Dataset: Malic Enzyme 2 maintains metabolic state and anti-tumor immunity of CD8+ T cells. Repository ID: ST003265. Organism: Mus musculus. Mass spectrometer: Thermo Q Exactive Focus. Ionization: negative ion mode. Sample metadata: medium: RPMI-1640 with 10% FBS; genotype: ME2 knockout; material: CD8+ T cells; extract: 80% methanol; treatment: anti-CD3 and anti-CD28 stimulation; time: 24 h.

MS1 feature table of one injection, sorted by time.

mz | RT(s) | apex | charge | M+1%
73.030 | 101 | 8.5e5 | - | -
106.041 | 101 | 7.3e5 | - | -
83.025 | 101 | 6.2e5 | - | -
279.915 | 102 | 3.0e5 | - | -
134.973 | 103 | 6.4e5 | - | -
194.940 | 103 | 2.4e5 | - | -
156.955 | 104 | 1.6e5 | - | -
172.958 | 105 | 8.9e5 | - | -
276.800 | 105 | 1.9e5 | - | -
141.924 | 107 | 5.3e5 | - | -
99.926 | 107 | 2.2e5 | - | -
194.940 | 108 | 2.2e5 | - | -
182.989 | 109 | 5.3e5 | - | -
172.958 | 110 | 8.8e5 | - | -
119.947 | 110 | 3.5e5 | - | -
207.946 | 110 | 2.3e5 | - | -
179.038 | 110 | 2.0e5 | - | -
134.973 | 111 | 5.9e5 | - | -
95.980 | 111 | 3.9e5 | - | -
73.030 | 113 | 8.6e5 | - | -
182.989 | 113 | 5.0e5 | - | -
241.051 | 113 | 2.4e5 | 1 | 16
180.992 | 114 | 2.3e5 | - | -
666.061 | 116 | 1.5e6 | 1 | 46
172.958 | 116 | 8.4e5 | - | -
489.279 | 118 | 5.3e5 | - | -
179.989 | 120 | 3.0e5 | - | -
105.961 | 120 | 2.7e5 | - | -
100.946 | 120 | 2.6e5 | - | -
194.940 | 120 | 2.5e5 | - | -
692.124 | 120 | 1.9e5 | 1 | 42
106.041 | 121 | 1.2e6 | - | -
98.949 | 121 | 7.9e5 | - | -
378.158 | 121 | 2.8e5 | - | -
109.041 | 121 | 1.9e5 | - | -
321.211 | 122 | 7.4e5 | 1 | 24
371.113 | 122 | 3.2e5 | - | -
390.119 | 122 | 2.2e5 | - | -
490.282 | 122 | 1.8e5 | - | -
333.173 | 122 | 1.6e5 | - | -
456.091 | 122 | 1.4e5 | - | -
553.286 | 123 | 1.9e6 | 1 | 18
266.148 | 123 | 1.5e6 | - | -
305.141 | 123 | 1.2e6 | 1 | 13
337.206 | 123 | 9.8e5 | 1 | 12
121.030 | 123 | 7.0e5 | - | -
485.284 | 123 | 6.2e5 | 1 | 33
323.107 | 123 | 5.7e5 | - | -
531.304 | 123 | 5.4e5 | - | -
347.152 | 123 | 4.3e5 | - | -
279.164 | 123 | 3.5e5 | - | -
118.993 | 123 | 3.3e5 | - | -
351.129 | 123 | 3.3e5 | - | -
581.318 | 123 | 3.1e5 | - | -
319.159 | 123 | 2.6e5 | - | -
79.957 | 123 | 2.6e5 | - | -
179.038 | 123 | 2.6e5 | - | -
366.100 | 123 | 2.3e5 | - | -
411.106 | 123 | 2.1e5 | - | -
325.104 | 123 | 1.8e5 | - | -
593.279 | 123 | 1.7e5 | - | -
407.155 | 123 | 1.7e5 | - | -
79.958 | 123 | 1.4e5 | - | -
309.175 | 124 | 1.5e6 | 1 | 16
304.994 | 124 | 8.6e5 | - | -
381.233 | 124 | 5.2e5 | - | -
96.960 | 124 | 4.6e5 | - | -
96.959 | 124 | 4.0e5 | - | -
349.131 | 124 | 3.1e5 | - | -
627.339 | 124 | 2.5e5 | - | -
465.306 | 124 | 2.4e5 | 1 | 49
383.119 | 124 | 1.7e5 | - | -
277.218 | 124 | 1.6e5 | - | -
638.264 | 124 | 1.4e5 | - | -
95.951 | 124 | 1.4e5 | - | -
187.007 | 125 | 9.7e5 | - | -
353.201 | 125 | 9.1e5 | 1 | 17
182.989 | 125 | 6.3e5 | - | -
265.209 | 125 | 4.9e5 | - | -
183.012 | 125 | 2.8e5 | - | -
425.259 | 125 | 2.7e5 | - | -
417.212 | 125 | 2.6e5 | - | -
237.117 | 125 | 2.5e5 | - | -
613.323 | 125 | 2.2e5 | 1 | 47
365.178 | 125 | 2.2e5 | - | -
265.086 | 125 | 2.2e5 | - | -
353.216 | 125 | 2.0e5 | - | -
424.179 | 125 | 1.5e5 | - | -
481.300 | 125 | 1.5e5 | - | -
379.193 | 125 | 1.4e5 | - | -
146.961 | 125 | 1.3e5 | - | -
114.936 | 125 | 7.1e5 | - | -
172.992 | 125 | 6.4e5 | - | -
397.227 | 125 | 4.6e5 | - | -
116.935 | 125 | 4.5e5 | - | -
419.068 | 125 | 4.0e5 | - | -
599.307 | 125 | 3.2e5 | - | -
353.050 | 126 | 4.4e5 | - | -
337.185 | 126 | 3.5e5 | - | -
279.128 | 126 | 3.2e5 | - | -
396.147 | 126 | 3.0e5 | - | -
183.005 | 126 | 2.7e5 | - | -
441.254 | 126 | 2.6e5 | - | -
351.162 | 126 | 1.8e5 | - | -
273.988 | 127 | 2.5e5 | - | -
410.163 | 127 | 2.0e5 | - | -
283.138 | 127 | 1.9e5 | - | -
167.837 | 128 | 3.7e5 | - | -
309.154 | 128 | 3.6e5 | - | -
169.834 | 128 | 2.8e5 | - | -
295.138 | 128 | 1.7e5 | - | -
194.856 | 128 | 1.5e5 | - | -
283.111 | 128 | 1.5e5 | - | -
303.201 | 128 | 1.5e5 | - | -
126.905 | 129 | 7.3e5 | - | -
146.909 | 129 | 4.2e5 | - | -
148.907 | 129 | 2.2e5 | - | -
158.871 | 129 | 1.4e5 | - | -
397.206 | 129 | 1.4e5 | - | -
841.504 | 130 | 3.0e5 | 1 | 49
281.143 | 130 | 2.3e5 | - | -
867.520 | 130 | 1.6e5 | - | -
406.153 | 130 | 1.4e5 | - | -
817.504 | 131 | 3.4e5 | 1 | 60
213.964 | 131 | 2.5e5 | - | -
843.520 | 131 | 2.5e5 | 1 | 45
865.504 | 131 | 2.1e5 | - | -
132.868 | 131 | 2.0e5 | - | -
212.003 | 131 | 1.6e5 | - | -
236.097 | 132 | 4.1e5 | - | -
793.504 | 132 | 2.6e5 | 1 | 44
845.536 | 132 | 2.0e5 | 1 | 45
123.902 | 132 | 2.0e5 | - | -
819.520 | 132 | 1.8e5 | 1 | 56
76.970 | 133 | 1.5e6 | - | -
146.966 | 133 | 1.5e6 | - | -
215.838 | 133 | 4.7e5 | - | -
193.911 | 133 | 3.5e5 | - | -
187.007 | 133 | 3.3e5 | - | -
176.984 | 134 | 6.9e5 | - | -
217.836 | 134 | 1.8e5 | - | -
283.269 | 135 | 1.7e5 | - | -
226.802 | 135 | 1.7e5 | - | -
242.013 | 135 | 1.4e5 | - | -
92.928 | 136 | 1.8e5 | - | -
94.925 | 136 | 1.5e5 | - | -
120.901 | 137 | 1.8e6 | - | -
112.986 | 137 | 1.3e6 | - | -
160.897 | 137 | 1.3e6 | - | -
162.894 | 137 | 1.3e6 | - | -
164.891 | 137 | 3.9e5 | - | -
224.804 | 137 | 3.1e5 | - | -
122.898 | 137 | 2.6e5 | - | -
224.895 | 137 | 1.4e5 | - | -
76.970 | 137 | 1.6e6 | - | -
172.958 | 137 | 9.4e5 | - | -
323.107 | 137 | 4.1e5 | 1 | 17
104.026 | 137 | 2.4e5 | - | -
316.740 | 138 | 9.8e5 | - | -
276.799 | 138 | 1.9e5 | - | -
265.158 | 139 | 3.9e5 | - | -
294.139 | 139 | 1.5e5 | - | -
553.286 | 140 | 3.4e5 | 1 | 29
915.601 | 140 | 1.6e5 | 1 | 59
265.089 | 140 | 1.5e5 | - | -
134.895 | 140 | 1.5e5 | - | -
207.013 | 141 | 1.5e6 | 1 | 8
250.145 | 141 | 5.2e5 | - | -
299.260 | 141 | 1.5e5 | - | -
564.345 | 142 | 4.7e5 | 1 | 43
367.359 | 142 | 1.8e5 | - | -
187.007 | 143 | 3.8e5 | - | -
387.328 | 143 | 3.0e5 | - | -
580.340 | 143 | 2.9e5 | 1 | 27
96.978 | 143 | 2.8e5 | - | -
279.922 | 143 | 2.4e5 | - | -
365.343 | 143 | 1.6e5 | - | -
359.296 | 144 | 1.8e6 | 1 | 23
423.328 | 144 | 1.2e6 | 1 | 36
695.313 | 144 | 1.2e6 | 1 | 38
433.264 | 144 | 1.1e6 | - | -
333.092 | 144 | 6.2e5 | - | -
265.141 | 144 | 6.0e5 | - | -
255.114 | 144 | 5.3e5 | 1 | 22
407.296 | 144 | 3.8e5 | 1 | 34
483.171 | 144 | 3.7e5 | - | -
271.228 | 144 | 3.3e5 | - | -
554.338 | 144 | 3.0e5 | - | -
769.504 | 144 | 2.7e5 | - | -
339.328 | 144 | 1.8e5 | - | -
649.456 | 144 | 1.7e5 | - | -
361.312 | 144 | 1.5e5 | - | -
697.293 | 144 | 1.4e5 | - | -
277.145 | 145 | 1.0e6 | 1 | 14
333.281 | 145 | 7.4e5 | 1 | 31
82.954 | 145 | 4.7e5 | - | -
337.312 | 145 | 4.0e5 | - | -
335.296 | 145 | 3.2e5 | - | -
445.370 | 145 | 2.7e5 | 1 | 45
357.281 | 145 | 1.6e5 | - | -
